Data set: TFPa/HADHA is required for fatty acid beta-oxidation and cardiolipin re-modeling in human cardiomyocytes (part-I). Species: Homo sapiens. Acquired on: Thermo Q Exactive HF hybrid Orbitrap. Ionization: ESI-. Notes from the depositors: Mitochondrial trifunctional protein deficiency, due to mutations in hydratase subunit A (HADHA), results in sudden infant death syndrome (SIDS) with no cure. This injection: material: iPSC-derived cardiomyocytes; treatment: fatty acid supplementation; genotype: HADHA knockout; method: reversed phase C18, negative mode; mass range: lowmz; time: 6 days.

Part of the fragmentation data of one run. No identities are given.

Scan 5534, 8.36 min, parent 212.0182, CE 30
Ion m/z	int
92.049	30
134.027	7
136.043	21
141.001	32
146.097	48
148.112	100
156.011	23

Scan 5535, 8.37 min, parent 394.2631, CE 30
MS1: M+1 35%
Ion m/z	int
78.339	62
137.196	68
196.896	76
207.337	68
220.720	100

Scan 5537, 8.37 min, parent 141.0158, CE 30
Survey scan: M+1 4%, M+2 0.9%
Ion m/z	int
79.959	82
81.412	97
82.698	89
87.933	81
89.874	86
97.842	100

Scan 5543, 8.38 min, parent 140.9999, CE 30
Ion m/z	int
107.594	85
119.357	100

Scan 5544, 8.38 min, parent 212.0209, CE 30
Ion m/z	int
92.049	28
136.043	19
141.000	29
146.097	43
148.112	100
156.012	22

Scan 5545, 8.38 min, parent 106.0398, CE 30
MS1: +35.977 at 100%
Ion m/z	int
72.404	3
90.009	4
106.040	100

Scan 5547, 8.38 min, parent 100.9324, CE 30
Ion m/z	int
76.092	1
97.930	1
100.932	100

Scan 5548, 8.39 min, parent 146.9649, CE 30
Ion m/z	int
85.597	92
143.120	100

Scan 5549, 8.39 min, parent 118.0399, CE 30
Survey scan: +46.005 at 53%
Ion m/z	int
90.060	9
91.029	62
100.925	14
105.013	11
118.040	100

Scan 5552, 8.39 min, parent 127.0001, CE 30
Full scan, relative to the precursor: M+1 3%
Ion m/z	int
107.344	100

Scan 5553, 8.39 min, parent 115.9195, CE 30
Ion m/z	int
72.043	6
89.013	38
99.924	29
115.920	100

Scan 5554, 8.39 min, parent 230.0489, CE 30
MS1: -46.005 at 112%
Ion m/z	int
184.044	73
220.372	100
